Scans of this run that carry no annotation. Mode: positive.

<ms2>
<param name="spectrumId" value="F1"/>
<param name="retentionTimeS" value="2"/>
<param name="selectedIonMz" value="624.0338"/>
<masses>622.0284 540.0043 477.9881</masses>
<heights>999 127 60</heights>
</ms2>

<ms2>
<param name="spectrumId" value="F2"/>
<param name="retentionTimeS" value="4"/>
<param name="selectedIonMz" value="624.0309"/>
<masses>622.0287 558.0168 540.0034 477.9868</masses>
<heights>999 48 116 58</heights>
</ms2>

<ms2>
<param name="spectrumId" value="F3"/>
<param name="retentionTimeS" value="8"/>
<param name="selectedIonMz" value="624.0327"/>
<masses>622.0288 558.0157 540.0055 477.9883</masses>
<heights>999 44 136 40</heights>
</ms2>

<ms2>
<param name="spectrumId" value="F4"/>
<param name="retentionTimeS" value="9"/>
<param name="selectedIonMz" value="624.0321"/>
<masses>622.0295 558.0156 540.0060 477.9896</masses>
<heights>999 54 114 51</heights>
</ms2>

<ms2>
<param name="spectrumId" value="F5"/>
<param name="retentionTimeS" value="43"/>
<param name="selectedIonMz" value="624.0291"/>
<masses>624.0319 622.0284 540.0067 477.9888 475.9901</masses>
<heights>44 999 120 63 43</heights>
</ms2>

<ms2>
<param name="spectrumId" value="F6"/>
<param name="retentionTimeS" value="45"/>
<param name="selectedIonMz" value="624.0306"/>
<masses>622.0292 540.0068 477.9883 393.9716</masses>
<heights>999 137 52 50</heights>
</ms2>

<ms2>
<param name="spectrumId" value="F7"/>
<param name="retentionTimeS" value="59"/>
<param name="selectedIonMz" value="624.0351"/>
<masses>622.0283 558.0151 540.0049 477.9873</masses>
<heights>999 57 129 54</heights>
</ms2>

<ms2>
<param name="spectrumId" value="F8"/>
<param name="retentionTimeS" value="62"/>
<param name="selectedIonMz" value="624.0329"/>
<masses>622.0285 540.0060 477.9890</masses>
<heights>999 136 54</heights>
</ms2>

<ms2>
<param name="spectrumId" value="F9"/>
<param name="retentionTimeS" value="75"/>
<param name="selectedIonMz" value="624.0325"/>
<masses>622.0286 558.0151 540.0047 477.9888</masses>
<heights>999 43 127 56</heights>
</ms2>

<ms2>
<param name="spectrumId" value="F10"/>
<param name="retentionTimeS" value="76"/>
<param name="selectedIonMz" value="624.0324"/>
<masses>622.0283 558.0128 540.0060 477.9854</masses>
<heights>999 41 119 50</heights>
</ms2>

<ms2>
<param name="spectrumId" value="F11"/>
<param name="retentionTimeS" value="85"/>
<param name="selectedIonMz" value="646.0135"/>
<masses>644.0123 589.2566 580.5687 558.8277 530.5798 525.5126 515.8171 507.8970 494.8713 488.1515 486.3239 476.1645 476.0733 474.5720 468.3450 448.3923 445.5438 436.1959 419.3081 388.9389 378.2472 353.2370 332.9529 330.0576 217.1139 205.1772 185.0946 119.0913</masses>
<heights>999 116 134 132 130 137 116 124 106 120 145 110 108 120 103 135 106 165 120 101 132 106 106 112 147 132 126 101</heights>
</ms2>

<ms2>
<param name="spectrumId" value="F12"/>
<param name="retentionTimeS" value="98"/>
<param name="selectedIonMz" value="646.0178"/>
<masses>644.0120 623.1222 576.9537 552.7188 537.9768 531.5015 508.0763 482.3861 477.9336 470.1340 469.3791 466.6623 464.0002 460.0393 453.0015 440.0533 423.8807 402.4301 399.4732 387.3077 369.0566 361.3625 358.3837 309.1081 309.0556 301.9835 263.1359 175.0089</masses>
<heights>999 125 191 127 127 120 125 122 127 183 131 120 138 153 176 163 144 129 127 120 140 138 146 146 125 118 131 157</heights>
</ms2>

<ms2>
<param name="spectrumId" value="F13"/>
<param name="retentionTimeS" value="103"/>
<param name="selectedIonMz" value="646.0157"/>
<masses>644.0086 621.2848 595.3297 567.3323 554.0198 516.1058 493.2599 478.4858 471.3988 467.9655 451.2029 445.8709 444.2125 441.9336 436.4161 431.4077 421.0659 418.9002 388.9502 353.8989 353.4049 343.7257 342.1741 325.9302 295.9988 228.1446 136.0623 122.0676</masses>
<heights>999 136 139 117 139 123 121 123 143 121 128 141 123 132 123 132 117 121 119 165 128 117 128 128 141 123 123 141</heights>
</ms2>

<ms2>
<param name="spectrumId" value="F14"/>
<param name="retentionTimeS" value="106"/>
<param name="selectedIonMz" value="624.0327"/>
<masses>624.0322 622.0293 558.0130 540.0058 477.9898 393.9719</masses>
<heights>47 999 48 148 54 42</heights>
</ms2>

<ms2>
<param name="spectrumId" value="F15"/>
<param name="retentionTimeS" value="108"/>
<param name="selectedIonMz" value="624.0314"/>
<masses>622.0285 558.0146 540.0067 477.9887 475.9915</masses>
<heights>999 49 147 58 47</heights>
</ms2>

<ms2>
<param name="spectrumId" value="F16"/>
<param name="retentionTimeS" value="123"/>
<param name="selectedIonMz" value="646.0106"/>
<masses>646.0111 644.0799 644.0109 607.0265 602.0305 578.0294 541.1339 540.0049 513.2209 470.8072 467.0663 465.1757 464.5406 458.0861 446.8971 446.3798 434.8000 404.0725 362.8810 356.9382 309.9202 287.9598 287.1701 256.9642 217.0815 142.0848 136.0696 119.0369</masses>
<heights>156 129 999 144 134 111 117 103 117 140 125 121 109 148 109 115 101 105 101 107 125 117 103 123 103 109 111 130</heights>
</ms2>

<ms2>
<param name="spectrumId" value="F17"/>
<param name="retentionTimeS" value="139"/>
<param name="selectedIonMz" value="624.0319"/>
<masses>622.0293 558.0148 540.0072 477.9875 455.9873</masses>
<heights>999 51 131 66 40</heights>
</ms2>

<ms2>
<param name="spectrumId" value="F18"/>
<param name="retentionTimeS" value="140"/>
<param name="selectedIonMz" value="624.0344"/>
<masses>622.0288 558.0124 540.0051 477.9889 475.9942</masses>
<heights>999 52 130 65 41</heights>
</ms2>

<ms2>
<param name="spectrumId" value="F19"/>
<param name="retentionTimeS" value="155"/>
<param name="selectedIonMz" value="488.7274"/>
<masses>458.2387 440.0781 434.7876 426.8235 405.1639 402.9412 395.8258 359.1183 357.1864 355.6760 343.9363 343.2144 322.9979 320.9053 288.0816 273.1782 272.1741 255.1443 254.1606 244.0946 219.1147 205.1018 177.1009 175.1151 172.0620 140.0819 121.0833 120.0814</masses>
<heights>260 169 136 140 134 156 149 164 138 120 125 169 124 125 154 149 145 310 120 274 256 153 338 138 125 216 191 999</heights>
</ms2>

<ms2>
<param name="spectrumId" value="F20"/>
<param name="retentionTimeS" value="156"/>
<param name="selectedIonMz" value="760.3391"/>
<masses>760.3412 703.8137 686.8113 644.0105 478.2557 460.2597 459.1785 455.2339 454.2299 377.2025 374.1177 339.2007 326.1692 308.1542 298.1737 249.1095 245.0843 230.1480 213.0856 196.0605 186.0922 185.1252 185.0918 183.1558 167.0802 136.0712 131.1158 129.1031</masses>
<heights>635 257 259 224 238 217 254 261 483 665 212 362 264 462 245 390 226 728 999 310 278 240 604 378 215 271 219 940</heights>
</ms2>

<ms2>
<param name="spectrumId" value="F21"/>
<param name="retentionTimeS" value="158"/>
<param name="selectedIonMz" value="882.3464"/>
<masses>882.3433 778.2986 777.4016 777.3030 770.6354 759.2939 749.4408 714.3174 702.0250 633.2496 622.0146 601.0397 591.2208 581.4798 576.0837 509.0321 502.4662 477.1982 476.1927 468.1423 440.1648 407.1503 399.1447 371.1567 355.8900 288.9164 235.1081 227.1011</masses>
<heights>973 136 118 155 120 131 127 129 120 316 187 149 220 157 161 127 157 164 999 129 170 241 153 189 144 118 161 174</heights>
</ms2>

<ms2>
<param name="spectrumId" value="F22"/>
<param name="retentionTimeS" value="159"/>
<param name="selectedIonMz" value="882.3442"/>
<masses>882.3463 778.3015 777.2938 726.7861 690.2831 648.2402 634.2444 633.2545 543.2159 518.1835 477.2023 476.2003 475.6910 472.1772 440.1733 407.1570 399.1488 389.1436 371.1560 353.1881 284.1243 235.1093 228.1058 227.1021 207.1141 199.1065 193.0874 120.0824</masses>
<heights>918 236 271 122 158 143 132 356 125 128 243 999 132 165 133 315 165 142 436 123 305 230 183 406 156 140 122 156</heights>
</ms2>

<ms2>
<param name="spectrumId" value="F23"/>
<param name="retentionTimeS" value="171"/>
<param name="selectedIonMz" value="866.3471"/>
<masses>866.3480 762.3187 761.3057 691.2565 690.2772 633.2513 632.2529 615.2446 592.1971 561.2540 543.7853 531.5746 528.2485 461.2047 460.1996 443.2018 442.1885 407.1503 399.1557 355.1560 284.1222 270.1111 240.0992 235.1083 227.1003 208.1105 207.1129 177.0870</masses>
<heights>999 169 358 119 125 322 284 121 121 122 125 115 166 280 915 149 303 127 149 363 297 127 130 227 490 138 278 115</heights>
</ms2>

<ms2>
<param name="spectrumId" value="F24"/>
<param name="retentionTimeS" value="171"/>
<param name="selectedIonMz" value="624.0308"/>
<masses>622.0286 558.0137 540.0042 477.9882 475.9909</masses>
<heights>999 45 153 54 42</heights>
</ms2>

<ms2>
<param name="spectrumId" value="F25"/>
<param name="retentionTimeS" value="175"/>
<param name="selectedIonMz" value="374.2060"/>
<masses>342.1531 333.1489 332.1725 330.9391 289.0887 288.9806 280.7947 278.0899 275.2046 265.1057 250.9511 240.1351 237.1255 235.1182 234.1353 215.9510 199.1030 174.0619 159.0747 148.0800 147.1120 146.0594 130.9980 129.1021 126.0555 120.0773 115.0870 104.0534</masses>
<heights>110 129 105 115 119 103 119 111 390 105 113 140 140 215 132 105 116 278 172 107 196 261 115 999 115 159 115 363</heights>
</ms2>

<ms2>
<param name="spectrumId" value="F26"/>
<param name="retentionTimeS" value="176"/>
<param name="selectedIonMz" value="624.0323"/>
<masses>622.0283 540.0063 477.9860</masses>
<heights>999 131 48</heights>
</ms2>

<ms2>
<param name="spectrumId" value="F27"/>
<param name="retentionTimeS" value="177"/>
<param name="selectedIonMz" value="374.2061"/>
<masses>338.1221 327.2000 293.0617 289.0842 275.2092 259.1190 248.9781 235.0929 233.1227 204.9633 188.9128 187.0673 177.0659 174.9852 174.0555 166.0581 165.0549 155.0924 146.0621 143.0782 141.1186 141.0684 131.0056 130.0855 129.1017 120.0814 110.0708 104.0529</masses>
<heights>109 173 113 147 142 109 113 105 135 112 165 113 103 115 119 174 105 139 404 157 115 128 213 167 999 187 187 231</heights>
</ms2>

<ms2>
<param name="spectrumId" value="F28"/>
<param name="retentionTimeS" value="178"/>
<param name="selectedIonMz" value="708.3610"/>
<masses>619.3011 585.8114 585.2999 577.2955 576.8055 543.2874 505.2673 480.2320 471.7520 443.2355 442.2178 423.2111 415.2019 313.1864 240.1348 230.1081 222.1188 217.0823 213.1235 211.1404 195.1100 187.1144 185.0926 183.1508 159.0795 129.1025 111.0922 101.0733</masses>
<heights>301 339 291 481 259 354 299 309 299 284 334 271 264 596 349 346 281 281 279 369 394 284 262 496 262 999 287 262</heights>
</ms2>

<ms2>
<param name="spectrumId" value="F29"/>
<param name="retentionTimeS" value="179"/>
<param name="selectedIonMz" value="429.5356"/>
<masses>414.2244 413.2081 386.1689 377.2019 371.1606 343.1729 337.1933 332.6693 320.1134 307.0994 276.1485 267.1092 258.1389 251.1501 249.0951 239.1104 233.1227 227.1031 226.1551 205.0921 199.1053 177.1037 169.0963 147.1139 129.1027 120.0803 115.0914 110.0718</masses>
<heights>127 215 175 127 139 125 144 132 131 127 227 183 193 300 159 397 139 297 183 154 249 204 136 210 281 999 146 499</heights>
</ms2>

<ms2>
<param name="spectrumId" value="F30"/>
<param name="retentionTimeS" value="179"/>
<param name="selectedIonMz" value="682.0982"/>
<masses>670.6191 667.3452 641.7705 623.0350 622.0264 605.3377 523.7757 517.1106 494.9730 477.7378 474.2367 473.2548 460.6969 431.5157 428.2352 422.7301 397.7130 370.2007 362.0287 323.1805 316.1140 314.0967 266.1372 244.0940 185.0920 173.0870 173.0320 127.1438</masses>
<heights>102 83 87 184 999 94 84 98 83 83 81 85 93 83 83 119 92 141 92 93 84 84 106 93 83 94 80 92</heights>
</ms2>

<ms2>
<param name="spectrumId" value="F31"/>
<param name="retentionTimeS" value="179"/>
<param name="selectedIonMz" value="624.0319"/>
<masses>622.0289 558.0139 540.0037 477.9885</masses>
<heights>999 43 113 44</heights>
</ms2>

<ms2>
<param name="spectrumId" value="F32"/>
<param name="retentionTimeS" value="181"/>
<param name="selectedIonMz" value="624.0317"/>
<masses>622.0292 540.0054 477.9910</masses>
<heights>999 148 63</heights>
</ms2>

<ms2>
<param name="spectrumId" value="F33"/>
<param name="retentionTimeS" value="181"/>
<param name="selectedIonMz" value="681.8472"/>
<masses>632.3422 629.3180 623.0292 622.0256 597.7609 540.0027 533.2330 500.1940 490.9654 482.2596 481.3684 479.7585 477.9077 473.1944 467.0281 464.2366 452.8410 419.3490 415.4294 408.6706 390.9748 384.1068 367.1476 348.0680 268.1704 267.0797 215.1127 183.1435</masses>
<heights>117 117 149 999 124 135 126 119 124 117 144 126 126 115 128 147 131 144 117 115 119 128 119 130 124 117 121 188</heights>
</ms2>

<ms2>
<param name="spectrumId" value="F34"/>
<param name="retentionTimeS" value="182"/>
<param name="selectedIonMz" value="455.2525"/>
<masses>452.6512 417.1346 408.1344 398.2045 397.0874 394.1304 371.2397 343.1116 337.1962 336.1891 328.0408 318.0923 311.1856 300.0907 298.1355 294.0934 227.1047 226.1169 215.1050 207.1087 199.1022 147.1134 136.0736 129.0995 120.0791 111.0726 110.0721 102.0537</masses>
<heights>232 282 239 193 188 338 204 269 292 200 260 241 204 250 319 260 312 220 204 466 241 289 239 400 813 227 999 271</heights>
</ms2>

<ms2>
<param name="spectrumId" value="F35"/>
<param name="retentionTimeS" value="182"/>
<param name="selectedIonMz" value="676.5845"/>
<masses>656.3677 649.3316 601.2855 571.2364 514.2641 507.7770 507.2664 498.7684 465.2176 464.7213 457.2148 456.2112 442.2339 442.1875 332.1420 240.1388 235.0961 231.0952 222.1228 216.1359 212.1061 208.1100 203.1034 183.1502 158.0835 140.0689 129.1024 106.0504</masses>
<heights>244 253 215 210 228 210 264 255 328 493 240 344 310 228 298 348 208 999 264 321 341 258 664 330 321 221 558 224</heights>
</ms2>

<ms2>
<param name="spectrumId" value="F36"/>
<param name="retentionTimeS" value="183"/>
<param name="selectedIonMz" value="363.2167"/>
<masses>337.2087 335.2155 317.1624 316.0540 311.1726 298.9100 291.9352 286.9040 247.0864 242.1817 223.0248 220.9577 218.0651 214.9114 212.1312 207.1060 203.1223 201.1185 181.0551 173.0985 143.0210 140.0851 136.0721 131.0014 130.9861 130.0878 129.1032 110.0639</masses>
<heights>111 119 117 141 121 116 124 119 107 177 109 107 123 117 177 121 109 126 162 135 109 107 162 107 116 194 999 112</heights>
</ms2>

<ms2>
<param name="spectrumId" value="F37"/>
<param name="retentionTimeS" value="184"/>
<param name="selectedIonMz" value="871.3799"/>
<masses>845.3666 844.3647 829.3857 820.3558 784.3215 747.3193 727.2882 656.2527 640.7935 631.7925 545.2167 529.2000 528.1909 476.3085 435.2266 414.1658 413.1685 284.1229 256.1304 244.0914 235.1091 227.1015 227.0625 213.0854 189.1223 185.0904 155.0830 118.0857</masses>
<heights>608 882 415 654 350 353 407 600 388 377 497 372 999 418 426 467 863 912 562 643 345 348 404 502 491 361 597 356</heights>
</ms2>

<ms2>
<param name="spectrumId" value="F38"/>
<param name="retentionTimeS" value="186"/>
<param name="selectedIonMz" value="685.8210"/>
<masses>634.3467 623.0274 622.0297 601.2973 583.2386 539.2931 513.2031 479.2222 464.7253 460.2228 455.7013 442.2284 424.6677 416.1890 337.1566 258.1060 240.1324 231.0961 230.1154 216.1325 213.0872 203.1024 195.0778 186.0814 185.0952 183.1469 140.0719 129.1013</masses>
<heights>212 256 999 210 225 204 275 249 199 180 217 221 199 267 202 195 405 609 342 208 199 635 208 219 199 232 306 397</heights>
</ms2>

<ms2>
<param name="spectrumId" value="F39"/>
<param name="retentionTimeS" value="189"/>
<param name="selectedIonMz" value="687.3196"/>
<masses>687.3140 651.2635 623.0245 611.2903 513.4059 500.5498 488.5558 485.2526 484.7406 484.2466 468.5644 466.2257 442.1845 413.2172 407.1561 371.1585 328.9911 320.1165 312.1843 267.1077 240.1348 235.1047 217.0854 207.1108 203.1054 199.1095 185.0914 120.0820</masses>
<heights>173 125 147 152 146 135 141 185 173 166 122 184 141 348 152 122 125 146 127 174 157 204 249 999 133 150 122 165</heights>
</ms2>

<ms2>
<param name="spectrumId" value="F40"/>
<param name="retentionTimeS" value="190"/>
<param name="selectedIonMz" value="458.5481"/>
<masses>413.2141 345.1475 322.1897 284.1228 276.1566 267.1098 258.1475 251.1432 239.1143 236.1071 227.1013 221.1023 208.1127 207.1114 201.0796 199.1063 198.0842 162.0914 145.0599 144.0804 130.0842 127.0487 121.0835 120.0801 111.0732 110.0703 103.0529 102.0522</masses>
<heights>248 103 129 201 157 263 146 151 200 93 220 146 141 999 91 422 141 274 98 116 131 115 127 959 94 466 99 143</heights>
</ms2>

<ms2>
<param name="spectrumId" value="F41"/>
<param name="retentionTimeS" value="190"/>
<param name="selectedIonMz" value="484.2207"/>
<masses>469.1884 438.2307 397.1694 364.1638 363.1737 340.3876 313.0950 301.1308 296.0721 290.1899 256.1706 256.1164 236.1224 235.1192 226.1172 217.0740 208.1111 207.1207 159.0865 156.0738 153.1012 141.0984 136.0442 130.1083 129.1024 128.0160 110.0700 103.0511</masses>
<heights>271 185 286 264 333 183 343 247 222 242 180 192 202 449 247 207 205 348 338 491 212 220 249 185 313 187 999 254</heights>
</ms2>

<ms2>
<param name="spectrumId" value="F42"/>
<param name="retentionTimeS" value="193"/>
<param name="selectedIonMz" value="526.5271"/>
<masses>524.1995 483.2259 396.2367 321.6867 312.1902 285.1515 273.1570 267.1258 240.1327 240.0902 238.1575 225.1209 216.0954 199.1072 188.1041 187.1442 171.0740 169.1333 169.0989 167.0812 158.0922 152.0843 143.1176 143.0814 141.1376 141.0619 129.1023 127.0891</masses>
<heights>232 254 274 439 242 414 311 366 473 232 269 526 257 257 257 516 461 269 331 249 269 279 242 249 247 234 999 326</heights>
</ms2>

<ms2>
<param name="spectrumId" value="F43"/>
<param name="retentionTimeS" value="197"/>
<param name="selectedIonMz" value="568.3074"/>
<masses>541.8196 497.9219 461.2503 457.2433 434.2112 422.1247 390.2144 373.1737 258.1226 244.1315 230.1165 228.1373 226.0783 204.1328 201.0897 187.0716 186.1676 186.1178 185.1632 175.1187 173.1263 172.1039 159.0882 157.0968 157.0616 145.0625 130.0868 129.1024</masses>
<heights>219 280 370 223 210 232 300 216 251 337 234 282 219 503 203 258 260 208 999 251 319 260 378 267 195 214 225 617</heights>
</ms2>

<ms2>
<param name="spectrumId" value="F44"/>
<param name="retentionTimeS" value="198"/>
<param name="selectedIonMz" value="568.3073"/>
<masses>551.2672 471.2352 462.2467 461.2452 442.1823 390.2148 373.1964 351.1678 337.1477 298.1387 295.1351 274.1030 245.0774 227.1053 226.1186 213.1587 204.1344 187.0707 186.1700 185.1636 167.0853 159.0913 145.0581 142.0644 132.0813 130.0815 129.1025 102.0568</masses>
<heights>180 156 139 162 145 406 137 170 164 164 169 192 176 209 256 340 375 134 161 999 155 370 137 184 169 190 376 155</heights>
</ms2>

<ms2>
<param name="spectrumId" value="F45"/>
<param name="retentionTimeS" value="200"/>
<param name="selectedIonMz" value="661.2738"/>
<masses>649.2595 641.7404 632.7547 584.2252 459.1720 454.2325 443.1414 326.1703 299.1731 264.0965 241.0769 226.0797 217.0755 216.1015 214.0926 213.0865 211.1438 203.1020 199.0716 198.0842 196.0610 193.1282 189.1215 185.0909 183.1487 171.0782 167.0783 129.0993</masses>
<heights>234 216 234 254 216 250 218 559 222 238 216 250 260 234 234 999 300 240 208 296 356 336 372 621 576 268 222 514</heights>
</ms2>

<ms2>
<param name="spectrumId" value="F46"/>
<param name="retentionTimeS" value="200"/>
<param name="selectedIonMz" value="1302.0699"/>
<masses>1302.0750 1294.0695 1293.5713 1293.0364 1292.5875 1244.5341 1244.0585 1243.0414 1242.9835 1124.2194 1042.4393 973.4244 972.4150 955.4280 846.3677 845.3726 844.3713 656.2609 569.3304 528.1906 482.1808 455.2298 454.2245 444.1738 327.1655 326.1669 308.1658 185.0915</masses>
<heights>999 128 169 190 134 160 124 133 136 116 116 127 208 119 152 218 768 184 118 220 142 136 336 127 146 279 121 136</heights>
</ms2>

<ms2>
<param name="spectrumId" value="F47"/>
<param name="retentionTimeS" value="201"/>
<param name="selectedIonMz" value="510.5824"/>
<masses>503.2342 502.2658 494.2669 493.2563 489.2796 488.2814 471.2615 399.2307 380.1814 364.2076 309.1313 266.1312 260.1139 258.1046 252.1107 242.1202 234.1002 224.1083 201.0862 195.0855 185.1267 185.0940 175.1179 173.0903 136.0753 129.1016 110.0703 102.0535</masses>
<heights>294 200 191 586 273 342 214 280 248 198 216 255 262 223 547 260 243 230 292 225 321 260 999 360 859 209 354 230</heights>
</ms2>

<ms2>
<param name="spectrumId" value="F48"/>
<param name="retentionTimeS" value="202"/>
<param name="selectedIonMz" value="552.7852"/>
<masses>532.3538 449.2430 387.1453 369.1380 304.1119 288.1582 286.0981 268.0957 266.1535 258.1024 245.0776 240.1341 240.0950 227.0645 217.0804 216.1004 215.1343 199.0728 189.0850 187.0709 159.0758 144.1229 144.0644 143.1175 130.0848 129.1029 113.0676 110.0752</masses>
<heights>241 212 214 233 225 227 354 254 277 452 631 341 244 999 847 212 298 281 728 389 456 358 323 601 241 689 214 250</heights>
</ms2>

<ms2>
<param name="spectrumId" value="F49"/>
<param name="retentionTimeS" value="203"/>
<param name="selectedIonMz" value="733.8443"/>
<masses>718.9802 678.3435 644.0095 633.2696 626.8394 605.2861 561.9753 525.7731 474.1843 439.2525 388.1446 387.1487 373.1324 369.1436 357.2057 317.1106 316.1131 300.1260 298.1016 288.1165 286.1031 248.1642 246.0977 245.0762 228.0720 227.0704 199.0709 147.1117</masses>
<heights>172 219 606 212 176 186 176 181 212 174 223 710 249 219 188 689 999 174 200 602 299 306 226 277 237 733 282 202</heights>
</ms2>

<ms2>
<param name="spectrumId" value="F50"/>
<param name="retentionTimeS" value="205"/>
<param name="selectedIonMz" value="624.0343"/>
<masses>622.0290 540.0049 477.9893</masses>
<heights>999 130 60</heights>
</ms2>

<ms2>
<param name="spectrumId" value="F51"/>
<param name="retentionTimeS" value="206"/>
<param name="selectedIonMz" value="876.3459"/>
<masses>876.3536 871.3266 870.3566 857.3414 845.3932 844.3754 836.9866 602.2310 571.1910 528.1935 454.2268 343.1995 326.1688 298.1759 266.1493 244.0896 243.1086 242.1470 214.0878 213.0880 211.1430 196.0559 189.1187 185.0926 183.1506 181.0610 131.1160 118.0857</masses>
<heights>533 198 293 167 186 159 145 151 162 163 177 163 381 281 184 142 210 238 138 999 165 364 255 802 203 145 152 160</heights>
</ms2>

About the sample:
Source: Mus musculus
Instrument: maXis
Preparation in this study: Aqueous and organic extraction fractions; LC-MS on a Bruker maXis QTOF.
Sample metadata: extract: aqueous
Title: Mouse dataset
MassIVE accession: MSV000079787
